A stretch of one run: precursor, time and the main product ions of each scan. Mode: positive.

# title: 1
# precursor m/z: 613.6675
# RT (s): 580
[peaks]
mz = 270.975 | RelativeIntensity = 100
mz = 567.460 | RelativeIntensity = 80
mz = 509.415 | RelativeIntensity = 74
mz = 406.950 | RelativeIntensity = 60
mz = 568.456 | RelativeIntensity = 56
mz = 611.396 | RelativeIntensity = 46
mz = 476.025 | RelativeIntensity = 45
mz = 272.983 | RelativeIntensity = 43
mz = 315.194 | RelativeIntensity = 38
mz = 467.395 | RelativeIntensity = 38
mz = 135.001 | RelativeIntensity = 36
mz = 451.225 | RelativeIntensity = 36
mz = 584.557 | RelativeIntensity = 36
mz = 256.174 | RelativeIntensity = 35
mz = 474.944 | RelativeIntensity = 35
mz = 610.766 | RelativeIntensity = 35
mz = 124.937 | RelativeIntensity = 35
mz = 226.947 | RelativeIntensity = 34
$$$$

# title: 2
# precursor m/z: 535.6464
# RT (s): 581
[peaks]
mz = 129.981 | RelativeIntensity = 100
mz = 284.326 | RelativeIntensity = 85
mz = 298.346 | RelativeIntensity = 71
mz = 282.310 | RelativeIntensity = 66
mz = 296.323 | RelativeIntensity = 58
mz = 158.967 | RelativeIntensity = 52
mz = 270.936 | RelativeIntensity = 52
mz = 299.356 | RelativeIntensity = 52
mz = 285.348 | RelativeIntensity = 49
mz = 167.120 | RelativeIntensity = 48
mz = 219.998 | RelativeIntensity = 48
mz = 469.251 | RelativeIntensity = 48
mz = 266.961 | RelativeIntensity = 46
mz = 300.328 | RelativeIntensity = 46
mz = 359.173 | RelativeIntensity = 44
mz = 503.483 | RelativeIntensity = 44
mz = 312.357 | RelativeIntensity = 43
mz = 136.045 | RelativeIntensity = 42
$$$$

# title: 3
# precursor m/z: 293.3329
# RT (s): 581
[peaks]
mz = 160.131 | RelativeIntensity = 100
mz = 161.134 | RelativeIntensity = 18
mz = 158.963 | RelativeIntensity = 6
mz = 273.220 | RelativeIntensity = 5
mz = 114.094 | RelativeIntensity = 4
mz = 142.120 | RelativeIntensity = 4
mz = 102.088 | RelativeIntensity = 3
mz = 233.921 | RelativeIntensity = 3
mz = 98.091 | RelativeIntensity = 3
mz = 226.950 | RelativeIntensity = 3
mz = 79.049 | RelativeIntensity = 3
mz = 100.070 | RelativeIntensity = 3
mz = 127.090 | RelativeIntensity = 3
mz = 205.783 | RelativeIntensity = 2
mz = 162.136 | RelativeIntensity = 2
mz = 191.915 | RelativeIntensity = 2
mz = 291.188 | RelativeIntensity = 2
mz = 172.207 | RelativeIntensity = 2
$$$$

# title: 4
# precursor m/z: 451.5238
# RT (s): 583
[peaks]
mz = 449.199 | RelativeIntensity = 100
mz = 416.751 | RelativeIntensity = 87
mz = 295.184 | RelativeIntensity = 84
mz = 382.315 | RelativeIntensity = 78
mz = 381.300 | RelativeIntensity = 67
mz = 381.079 | RelativeIntensity = 66
mz = 228.270 | RelativeIntensity = 64
mz = 383.468 | RelativeIntensity = 64
mz = 244.930 | RelativeIntensity = 63
mz = 133.980 | RelativeIntensity = 61
mz = 413.265 | RelativeIntensity = 61
mz = 246.131 | RelativeIntensity = 60
mz = 449.379 | RelativeIntensity = 57
mz = 169.883 | RelativeIntensity = 55
mz = 314.992 | RelativeIntensity = 54
mz = 382.926 | RelativeIntensity = 52
mz = 306.183 | RelativeIntensity = 51
mz = 315.017 | RelativeIntensity = 51
$$$$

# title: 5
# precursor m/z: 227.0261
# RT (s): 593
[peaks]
mz = 158.961 | RelativeIntensity = 100
mz = 198.116 | RelativeIntensity = 26
mz = 184.093 | RelativeIntensity = 24
mz = 187.108 | RelativeIntensity = 22
mz = 153.084 | RelativeIntensity = 22
mz = 125.094 | RelativeIntensity = 21
mz = 100.965 | RelativeIntensity = 20
mz = 158.095 | RelativeIntensity = 20
mz = 159.057 | RelativeIntensity = 18
mz = 117.062 | RelativeIntensity = 12
mz = 224.218 | RelativeIntensity = 12
$$$$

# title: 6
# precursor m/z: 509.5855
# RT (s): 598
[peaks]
mz = 507.330 | RelativeIntensity = 100
mz = 507.801 | RelativeIntensity = 73
mz = 266.753 | RelativeIntensity = 45
mz = 385.775 | RelativeIntensity = 40
mz = 422.233 | RelativeIntensity = 40
mz = 452.689 | RelativeIntensity = 34
mz = 284.333 | RelativeIntensity = 33
mz = 380.082 | RelativeIntensity = 33
mz = 507.236 | RelativeIntensity = 33
mz = 483.920 | RelativeIntensity = 31
mz = 468.097 | RelativeIntensity = 31
mz = 288.935 | RelativeIntensity = 30
mz = 441.970 | RelativeIntensity = 30
mz = 215.804 | RelativeIntensity = 29
mz = 270.969 | RelativeIntensity = 27
mz = 442.007 | RelativeIntensity = 27
mz = 316.782 | RelativeIntensity = 26
mz = 466.376 | RelativeIntensity = 25
$$$$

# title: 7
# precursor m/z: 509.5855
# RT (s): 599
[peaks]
mz = 507.328 | RelativeIntensity = 100
mz = 469.346 | RelativeIntensity = 27
mz = 305.975 | RelativeIntensity = 22
mz = 342.290 | RelativeIntensity = 22
mz = 298.356 | RelativeIntensity = 21
mz = 307.969 | RelativeIntensity = 20
mz = 507.241 | RelativeIntensity = 20
mz = 226.951 | RelativeIntensity = 19
mz = 315.081 | RelativeIntensity = 18
mz = 135.003 | RelativeIntensity = 18
mz = 308.015 | RelativeIntensity = 17
mz = 435.215 | RelativeIntensity = 17
mz = 443.343 | RelativeIntensity = 17
mz = 278.797 | RelativeIntensity = 16
mz = 371.933 | RelativeIntensity = 16
mz = 444.362 | RelativeIntensity = 16
mz = 507.805 | RelativeIntensity = 16
mz = 491.571 | RelativeIntensity = 13
$$$$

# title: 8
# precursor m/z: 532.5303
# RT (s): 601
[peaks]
mz = 226.953 | RelativeIntensity = 100
mz = 329.021 | RelativeIntensity = 39
mz = 496.329 | RelativeIntensity = 39
mz = 509.321 | RelativeIntensity = 38
mz = 529.986 | RelativeIntensity = 38
mz = 395.936 | RelativeIntensity = 37
mz = 529.879 | RelativeIntensity = 35
mz = 284.332 | RelativeIntensity = 35
mz = 530.369 | RelativeIntensity = 33
mz = 219.084 | RelativeIntensity = 33
mz = 530.774 | RelativeIntensity = 32
mz = 243.960 | RelativeIntensity = 31
mz = 378.984 | RelativeIntensity = 31
mz = 395.065 | RelativeIntensity = 30
mz = 393.717 | RelativeIntensity = 29
mz = 325.924 | RelativeIntensity = 29
mz = 190.905 | RelativeIntensity = 28
mz = 464.217 | RelativeIntensity = 28
$$$$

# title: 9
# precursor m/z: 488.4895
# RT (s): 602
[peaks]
mz = 226.950 | RelativeIntensity = 100
mz = 156.996 | RelativeIntensity = 98
mz = 158.964 | RelativeIntensity = 87
mz = 285.986 | RelativeIntensity = 87
mz = 211.262 | RelativeIntensity = 84
mz = 477.337 | RelativeIntensity = 80
mz = 134.995 | RelativeIntensity = 78
mz = 368.357 | RelativeIntensity = 78
mz = 286.949 | RelativeIntensity = 76
mz = 486.352 | RelativeIntensity = 76
mz = 395.349 | RelativeIntensity = 71
mz = 404.914 | RelativeIntensity = 71
mz = 135.012 | RelativeIntensity = 69
mz = 362.916 | RelativeIntensity = 67
mz = 478.842 | RelativeIntensity = 62
mz = 456.315 | RelativeIntensity = 60
mz = 486.852 | RelativeIntensity = 58
mz = 486.317 | RelativeIntensity = 44
$$$$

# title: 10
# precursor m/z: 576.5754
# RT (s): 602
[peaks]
mz = 371.159 | RelativeIntensity = 100
mz = 553.672 | RelativeIntensity = 98
mz = 439.175 | RelativeIntensity = 94
mz = 439.888 | RelativeIntensity = 80
mz = 570.261 | RelativeIntensity = 73
mz = 573.339 | RelativeIntensity = 70
mz = 574.359 | RelativeIntensity = 67
mz = 567.214 | RelativeIntensity = 64
mz = 184.231 | RelativeIntensity = 62
mz = 424.980 | RelativeIntensity = 58
mz = 541.361 | RelativeIntensity = 56
mz = 373.150 | RelativeIntensity = 55
mz = 405.138 | RelativeIntensity = 53
mz = 541.848 | RelativeIntensity = 53
mz = 302.224 | RelativeIntensity = 52
mz = 438.071 | RelativeIntensity = 50
mz = 507.415 | RelativeIntensity = 50
mz = 488.570 | RelativeIntensity = 48
$$$$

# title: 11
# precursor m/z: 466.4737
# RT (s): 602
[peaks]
mz = 464.305 | RelativeIntensity = 100
mz = 430.792 | RelativeIntensity = 71
mz = 464.202 | RelativeIntensity = 68
mz = 463.771 | RelativeIntensity = 63
mz = 259.914 | RelativeIntensity = 59
mz = 406.934 | RelativeIntensity = 54
mz = 266.178 | RelativeIntensity = 53
mz = 464.959 | RelativeIntensity = 53
mz = 399.904 | RelativeIntensity = 51
mz = 385.180 | RelativeIntensity = 43
mz = 421.840 | RelativeIntensity = 42
mz = 314.015 | RelativeIntensity = 41
mz = 463.248 | RelativeIntensity = 41
mz = 396.228 | RelativeIntensity = 36
mz = 242.994 | RelativeIntensity = 28
mz = 397.267 | RelativeIntensity = 28
mz = 442.425 | RelativeIntensity = 21
mz = 443.221 | RelativeIntensity = 17
$$$$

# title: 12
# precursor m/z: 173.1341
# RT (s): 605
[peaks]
mz = 146.112 | RelativeIntensity = 100
mz = 171.092 | RelativeIntensity = 94
mz = 140.974 | RelativeIntensity = 68
mz = 133.086 | RelativeIntensity = 44
$$$$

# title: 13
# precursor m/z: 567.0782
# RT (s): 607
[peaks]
mz = 226.949 | RelativeIntensity = 100
mz = 362.925 | RelativeIntensity = 74
mz = 294.938 | RelativeIntensity = 68
mz = 430.915 | RelativeIntensity = 42
mz = 227.964 | RelativeIntensity = 20
mz = 256.913 | RelativeIntensity = 19
mz = 563.453 | RelativeIntensity = 18
mz = 394.456 | RelativeIntensity = 17
mz = 158.963 | RelativeIntensity = 17
mz = 429.348 | RelativeIntensity = 17
mz = 213.198 | RelativeIntensity = 15
mz = 364.282 | RelativeIntensity = 15
mz = 564.639 | RelativeIntensity = 15
mz = 330.057 | RelativeIntensity = 15
mz = 362.355 | RelativeIntensity = 15
mz = 527.314 | RelativeIntensity = 15
mz = 285.979 | RelativeIntensity = 14
mz = 329.902 | RelativeIntensity = 14
$$$$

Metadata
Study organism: Homo sapiens
MS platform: maXis
Project: 3D molecular analysis of skin surface -man -Woman. MS/MS Data
